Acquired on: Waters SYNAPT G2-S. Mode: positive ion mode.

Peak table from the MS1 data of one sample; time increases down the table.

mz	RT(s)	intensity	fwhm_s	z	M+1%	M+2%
143.042	27	4.2e3	7	-	-	-
189.047	28	6.4e3	6	-	-	-
126.973	28	5.0e3	3	-	-	-
198.988	28	4.4e3	3	-	-	-
240.952	28	2.6e3	3	-	-	-
144.993	28	2.5e3	4	-	-	-
202.934	28	1.2e3	6	-	-	-
125.987	28	8.8e2	3	-	-	-
273.144	29	2.4e3	4	-	-	-
347.121	30	5.4e3	3	-	-	-
189.160	30	4.7e3	3	-	-	-
112.052	32	1.8e3	5	-	-	-
250.094	32	1.7e3	4	-	-	-
395.094	32	1.1e3	7	-	-	-
225.123	33	8.4e3	6	-	-	-
689.210	33	4.4e3	5	-	-	-
160.097	33	4.0e3	4	-	-	-
157.061	33	1.7e3	4	-	-	-
251.114	33	1.4e3	6	-	-	-
527.157	34	8.1e3	5	1	23	-
171.076	34	7.1e3	4	-	-	-
110.072	34	7.0e3	4	-	-	-
152.082	34	4.3e3	4	-	-	-
156.077	34	4.0e3	5	-	-	-
129.103	34	4.0e3	4	-	-	-
248.113	34	3.9e3	4	-	-	-
273.048	34	3.1e3	4	-	-	-
102.055	34	2.8e3	4	-	-	-
125.071	34	2.6e3	5	-	-	-
130.098	34	2.6e3	5	-	-	-
180.076	34	2.5e3	4	-	-	-
277.090	34	2.4e3	4	-	-	-
147.112	34	1.5e3	6	-	-	-
293.064	34	1.2e3	5	-	-	-
351.068	34	1.1e3	5	-	-	-
244.080	34	1.0e3	5	-	-	-
206.102	34	8.7e2	6	-	-	-
260.053	34	5.9e2	7	-	-	-
187.108	35	4.6e3	5	-	-	-
351.176	35	3.3e3	3	-	-	-
239.139	35	2.6e3	3	-	-	-
265.085	35	2.4e3	5	-	-	-
112.076	35	1.8e3	6	-	-	-
393.100	35	1.7e3	11	-	-	-
176.128	35	1.7e3	4	-	-	-
258.144	35	1.7e3	4	-	-	-
255.133	35	1.5e3	5	-	-	-
318.130	35	1.5e3	3	-	-	-
278.123	35	1.4e3	4	-	-	-
146.027	35	1.2e3	3	-	-	-
233.113	35	8.2e2	7	-	-	-
276.118	35	6.6e2	6	-	-	-
244.166	35	5.0e2	6	-	-	-
170.093	37	7.8e3	6	-	-	-
166.098	37	7.0e3	4	-	-	-
231.170	37	6.8e3	3	1	13	-
110.060	37	6.7e3	3	-	-	-
353.112	37	4.4e3	3	-	-	-
298.093	37	4.3e3	4	-	-	-
260.090	37	4.2e3	4	-	-	-
194.092	37	3.9e3	4	-	-	-
291.155	37	3.1e3	4	-	-	-
183.113	37	2.9e3	3	-	-	-
140.082	37	1.8e3	5	-	-	-
216.097	37	1.7e3	4	-	-	-
254.069	37	1.6e3	4	-	-	-
227.064	37	1.5e3	9	-	-	-
363.072	37	1.5e3	5	-	-	-
109.076	37	1.2e3	7	-	-	-
867.235	37	8.9e2	6	-	-	-
288.120	37	7.6e2	7	-	-	-
219.098	37	7.4e2	9	-	-	-
246.145	37	7.2e2	5	-	-	-
187.072	37	5.7e2	5	-	-	-
130.123	38	6.5e3	6	-	-	-
172.061	38	5.4e3	4	-	-	-
268.946	38	4.8e3	5	-	-	-
217.155	38	4.2e3	5	-	-	-
252.972	38	4.1e3	6	-	-	-
261.145	38	3.7e3	3	-	-	-
101.060	38	3.1e3	4	-	-	-
313.052	38	2.8e3	5	-	-	-
343.062	38	2.1e3	3	-	-	-
228.047	38	1.5e3	4	-	-	-
236.998	38	1.3e3	5	-	-	-
247.078	38	8.8e2	5	-	-	-
167.093	39	6.8e3	4	-	-	-
165.103	39	5.6e3	4	-	-	-
152.057	39	4.8e3	3	-	-	-
391.025	39	2.7e3	6	-	-	-
389.019	39	2.3e3	6	-	-	-
138.091	39	2.1e3	4	-	-	-
273.155	39	1.5e3	7	-	-	-
408.054	39	9.8e2	8	-	-	-
192.033	39	8.4e2	10	-	-	-
126.022	39	8.1e2	10	-	-	-
158.027	39	7.5e2	5	-	-	-
146.045	39	6.4e2	8	-	-	-
230.990	40	8.5e3	4	-	-	-
341.047	40	7.2e3	4	-	-	-
409.021	40	6.0e3	4	-	-	-
186.022	40	4.9e3	7	1	9	-
250.038	40	4.8e3	7	1	10	-
393.982	40	4.4e3	6	-	-	-
334.143	40	3.3e3	4	-	-	-
615.035	40	3.1e3	6	-	-	-
258.097	40	3.1e3	4	-	-	-
127.087	40	1.5e3	11	-	-	-
375.053	40	1.2e3	6	-	-	-
437.973	40	1.1e3	6	-	-	-
157.012	40	1.0e3	4	-	-	-
201.955	40	9.8e2	9	-	-	-
404.997	40	9.0e2	10	-	-	-
424.014	40	8.9e2	5	-	-	-
134.045	40	5.1e2	5	-	-	-
155.045	41	7.9e3	3	-	-	-
248.113	41	3.7e3	4	-	-	-
429.079	41	3.5e3	4	-	-	-
195.076	41	2.8e3	5	-	-	-
253.080	41	2.4e3	6	-	-	-
214.070	41	2.1e3	4	-	-	-
269.053	41	2.1e3	4	-	-	-
160.060	41	2.1e3	4	-	-	-
204.032	41	2.0e3	9	-	-	-
413.105	41	1.8e3	6	-	-	-
238.072	41	1.6e3	15	-	-	-
194.047	41	1.2e3	7	-	-	-
232.027	41	1.2e3	6	-	-	-
117.074	41	9.1e2	11	-	-	-
212.055	41	7.5e2	7	-	-	-
182.044	41	6.7e2	13	-	-	-
304.102	41	6.0e2	6	-	-	-
256.104	42	8.5e3	3	-	-	-
269.124	42	8.4e3	6	-	-	-
321.115	42	7.3e3	5	-	-	-
200.103	42	6.9e3	5	-	-	-
258.108	42	6.7e3	4	-	-	-
337.089	42	6.1e3	4	-	-	-
128.082	42	6.0e3	4	-	-	-
121.040	42	5.2e3	6	-	-	-
104.071	42	5.1e3	3	-	-	-
269.074	42	5.0e3	4	-	-	-
189.123	42	4.5e3	4	-	-	-
245.077	42	4.5e3	4	-	-	-
157.097	42	4.5e3	6	-	-	-
185.092	42	4.0e3	5	-	-	-
507.060	42	3.4e3	3	-	-	-
342.118	42	3.3e3	7	-	-	-
305.134	42	2.6e3	4	-	-	-
175.120	42	2.3e3	4	-	-	-
491.086	42	2.1e3	4	-	-	-
198.037	42	2.0e3	7	-	-	-
156.077	42	2.0e3	5	-	-	-
111.055	42	1.7e3	5	-	-	-
394.073	42	1.3e3	6	-	-	-
178.087	42	1.2e3	7	-	-	-
190.107	42	1.1e3	7	-	-	-
229.082	42	1.1e3	5	-	-	-
289.139	42	9.0e2	6	-	-	-
275.072	42	8.7e2	9	-	-	-
339.089	42	6.9e2	6	-	-	-
158.913	42	5.3e2	11	-	-	-
155.082	43	8.0e3	6	-	-	-
330.118	43	6.8e3	3	-	-	-
331.160	43	6.0e3	3	-	-	-
351.158	43	5.3e3	3	-	-	-
112.051	43	5.2e3	4	-	-	-
142.087	43	5.1e3	4	-	-	-
168.066	43	5.0e3	4	-	-	-
302.086	43	4.7e3	6	-	-	-
145.050	43	4.4e3	4	-	-	-
172.097	43	4.3e3	4	-	-	-
273.108	43	4.2e3	3	-	-	-
141.066	43	4.2e3	3	-	-	-
244.118	43	3.6e3	4	-	-	-
223.107	43	3.6e3	4	-	-	-
203.139	43	3.6e3	5	-	-	-
260.125	43	3.3e3	8	-	-	-
219.134	43	3.1e3	6	-	-	-
216.123	43	2.7e3	4	-	-	-
154.086	43	2.7e3	4	-	-	-
156.102	43	2.6e3	4	-	-	-
154.050	43	2.6e3	4	-	-	-
200.092	43	2.5e3	5	-	-	-
112.112	43	2.4e3	5	-	-	-
280.138	43	2.2e3	3	-	-	-
166.086	43	2.1e3	7	-	-	-
152.071	43	2.1e3	4	-	-	-
106.029	43	1.9e3	6	-	-	-
137.060	43	1.8e3	5	-	-	-
348.071	43	1.8e3	7	-	-	-
242.113	43	1.8e3	5	-	-	-
275.160	43	1.7e3	6	-	-	-
196.108	43	1.6e3	4	-	-	-
289.175	43	1.5e3	7	-	-	-
136.087	43	1.4e3	4	-	-	-
174.112	43	1.3e3	5	-	-	-
375.149	43	1.3e3	7	-	-	-
108.045	43	1.2e3	4	-	-	-
302.134	43	1.1e3	6	-	-	-
288.108	43	1.1e3	7	-	-	-
247.074	43	1.0e3	4	-	-	-
304.154	43	1.0e3	4	-	-	-
203.103	43	8.0e2	12	-	-	-
185.129	43	7.8e2	4	-	-	-
232.118	43	7.7e2	20	-	-	-
307.096	43	7.3e2	8	-	-	-
240.087	43	7.0e2	6	-	-	-
244.094	43	6.9e2	5	-	-	-
364.063	44	6.4e3	3	1	16	-
207.113	44	6.2e3	3	-	-	-
138.055	44	5.9e3	4	-	-	-
290.123	44	5.4e3	8	1	18	-
144.114	44	2.9e3	4	-	-	-
186.112	44	2.2e3	7	-	-	-
272.113	44	1.8e3	6	-	-	-
319.161	44	1.7e3	7	-	-	-
276.107	44	1.7e3	8	-	-	-
291.105	44	1.5e3	7	-	-	-
241.032	44	1.1e3	9	-	-	-
234.134	44	1.0e3	6	-	-	-
230.102	44	1.0e3	7	-	-	-
274.093	44	9.3e2	11	-	-	-
166.098	45	7.5e3	4	-	-	-
144.066	45	4.8e3	5	-	-	-
112.039	45	3.1e3	6	-	-	-
186.076	45	2.0e3	4	-	-	-
314.036	45	1.9e3	4	-	-	-
188.092	45	1.8e3	7	-	-	-
226.070	45	1.8e3	7	-	-	-
140.034	45	1.7e3	11	-	-	-
353.084	45	1.7e3	3	-	-	-
146.081	45	1.6e3	5	-	-	-
135.029	45	1.5e3	8	-	-	-
184.108	45	1.3e3	5	-	-	-
369.057	45	1.1e3	3	-	-	-
151.039	45	1.0e3	3	-	-	-
174.886	45	7.2e2	7	-	-	-
256.117	45	5.9e2	16	-	-	-
169.061	46	7.8e3	4	-	-	-
345.093	46	5.5e3	5	-	-	-
224.091	46	4.8e3	7	-	-	-
264.054	46	4.7e3	6	-	-	-
289.055	46	3.8e3	5	-	-	-
208.064	46	3.7e3	4	-	-	-
122.060	46	3.6e3	5	-	-	-
162.058	46	3.3e3	6	-	-	-
241.130	46	3.2e3	10	-	-	-
124.076	46	3.2e3	4	-	-	-
533.219	46	3.1e3	4	-	-	-
179.118	46	2.6e3	4	-	-	-
102.055	46	2.3e3	8	-	-	-
218.048	46	2.0e3	7	-	-	-
246.108	46	1.8e3	6	-	-	-
152.034	46	1.6e3	4	-	-	-
225.090	46	1.5e3	5	-	-	-
244.130	46	1.1e3	10	-	-	-
207.063	46	1.0e3	8	-	-	-
342.118	47	7.1e3	3	-	-	-
126.055	47	5.1e3	13	-	-	-
327.011	47	5.0e3	5	-	-	-
172.061	47	2.3e3	4	-	-	-
148.061	47	2.0e3	6	-	-	-
242.064	47	1.8e3	5	-	-	-
135.005	47	1.5e3	4	-	-	-
279.094	47	1.4e3	7	-	-	-
292.139	47	1.1e3	13	-	-	-
226.119	47	1.0e3	9	-	-	-
177.033	47	6.5e2	6	-	-	-
167.118	47	6.3e2	10	-	-	-
113.024	48	7.6e3	7	-	-	-
311.037	48	6.9e3	6	-	-	-
276.090	48	6.4e3	5	-	-	-
240.096	48	5.1e3	6	-	-	-
210.113	48	4.7e3	5	-	-	-
113.071	48	4.5e3	5	-	-	-
201.087	48	3.8e3	5	-	-	-
274.103	48	3.7e3	6	1	13	-
316.103	48	3.6e3	6	-	-	-
312.111	48	3.6e3	7	-	-	-
115.087	48	3.5e3	7	-	-	-
496.165	48	3.1e3	4	-	-	-
501.121	48	3.0e3	5	-	-	-
180.102	48	2.5e3	17	-	-	-
334.113	48	2.5e3	4	-	-	-
246.097	48	2.4e3	5	-	-	-
220.129	48	2.4e3	5	-	-	-
182.048	48	2.3e3	5	-	-	-
342.060	48	1.9e3	3	-	-	-
161.110	48	1.1e3	8	-	-	-
140.118	48	1.0e3	5	-	-	-
136.040	48	9.7e2	12	-	-	-
246.042	48	8.5e2	9	-	-	-
274.129	48	7.4e2	10	-	-	-
298.052	48	6.8e2	13	-	-	-
192.068	48	4.9e2	11	-	-	-
179.071	48	4.6e2	6	-	-	-
224.057	48	4.5e2	4	-	-	-
158.129	49	5.4e3	6	-	-	-
165.065	49	4.4e3	6	-	-	-
443.116	49	4.0e3	5	-	-	-
233.113	49	3.9e3	9	-	-	-
370.074	49	3.9e3	5	-	-	-
227.103	49	3.8e3	12	-	-	-
459.089	49	3.6e3	5	-	-	-
122.024	49	3.3e3	12	-	-	-
430.197	49	3.2e3	5	-	-	-
227.091	49	3.0e3	5	-	-	-
171.113	49	3.0e3	4	-	-	-
262.092	49	2.9e3	5	-	-	-
203.139	49	2.6e3	4	-	-	-
186.022	49	2.6e3	5	-	-	-
250.038	49	2.4e3	6	-	-	-
112.087	49	2.2e3	8	-	-	-
179.081	49	1.9e3	8	-	-	-
199.108	49	1.4e3	8	-	-	-
203.049	49	1.3e3	4	-	-	-
273.181	49	1.2e3	7	-	-	-
184.097	49	1.2e3	12	-	-	-
177.055	49	1.1e3	4	-	-	-
371.009	49	8.6e2	12	-	-	-
218.138	49	5.7e2	5	-	-	-
206.048	49	5.6e2	7	-	-	-
474.163	51	8.2e3	5	-	-	-
261.094	51	6.9e3	5	-	-	-
230.113	51	6.4e3	7	1	12	-
184.108	51	6.4e3	4	-	-	-
261.144	51	5.1e3	7	-	-	-
243.097	51	3.8e3	8	-	-	-
217.118	51	3.7e3	6	-	-	-
184.060	51	3.3e3	7	-	-	-
617.239	51	2.7e3	4	-	-	-
275.160	51	2.5e3	5	-	-	-
319.096	51	2.3e3	6	-	-	-
166.049	51	2.0e3	5	-	-	-
204.087	51	1.9e3	6	-	-	-
220.061	51	1.0e3	10	-	-	-
199.021	51	8.5e2	7	-	-	-
197.006	51	8.4e2	8	-	-	-
159.029	51	7.7e2	10	-	-	-
282.103	51	6.1e2	12	-	-	-
308.080	51	6.0e2	10	-	-	-
290.068	51	4.3e2	6	-	-	-
167.071	52	8.3e3	5	-	-	-
314.123	52	7.9e3	7	1	22	-
170.045	52	7.1e3	3	-	-	-
180.052	52	6.1e3	4	-	-	-
399.068	52	6.1e3	5	1	18	-
124.040	52	5.9e3	5	-	-	-
383.094	52	5.6e3	3	-	-	-
210.038	52	4.3e3	3	-	-	-
256.081	52	4.2e3	5	-	-	-
326.123	52	3.6e3	4	-	-	-
138.092	52	2.7e3	3	-	-	-
245.149	52	2.7e3	5	-	-	-
253.118	52	1.4e3	5	-	-	-
223.108	52	1.3e3	8	-	-	-
243.145	52	1.2e3	3	-	-	-
135.044	52	1.2e3	5	-	-	-
149.060	52	1.1e3	5	-	-	-
326.090	52	1.1e3	7	-	-	-
156.102	52	1.1e3	5	-	-	-
198.087	52	1.0e3	8	-	-	-
241.082	52	9.3e2	10	-	-	-
387.197	52	4.6e2	6	-	-	-
147.044	53	6.4e3	6	-	-	-
213.124	53	5.3e3	13	-	-	-
200.038	53	5.2e3	4	-	-	-
164.057	53	4.6e3	5	-	-	-
218.048	53	3.9e3	4	-	-	-
220.083	53	3.5e3	5	-	-	-
100.076	53	2.0e3	5	-	-	-
306.155	53	1.5e3	7	-	-	-
149.046	53	1.3e3	5	-	-	-
194.066	53	9.9e2	5	-	-	-
208.097	53	9.2e2	6	-	-	-
178.050	53	8.1e2	9	-	-	-
472.143	53	8.1e2	8	-	-	-
228.031	53	7.0e2	10	-	-	-
202.072	53	6.6e2	13	-	-	-
209.128	53	6.2e2	10	-	-	-
308.113	53	5.3e2	5	-	-	-
214.108	53	4.0e2	9	-	-	-
200.103	54	8.9e3	5	-	-	-
215.103	54	8.5e3	4	-	-	-
384.151	54	8.4e3	5	1	21	-
216.032	54	8.3e3	3	-	-	-
156.066	54	7.8e3	4	-	-	-
284.023	54	4.4e3	5	-	-	-
197.092	54	2.5e3	5	-	-	-
143.082	54	2.4e3	4	-	-	-
347.155	54	2.0e3	8	-	-	-
156.981	54	1.8e3	4	-	-	-
225.086	54	1.7e3	9	-	-	-
179.082	54	1.6e3	4	-	-	-
226.107	54	1.4e3	4	-	-	-
201.124	54	1.1e3	4	-	-	-
548.108	54	1.1e3	4	-	-	-
275.069	54	1.0e3	6	-	-	-
177.102	55	7.4e3	5	-	-	-
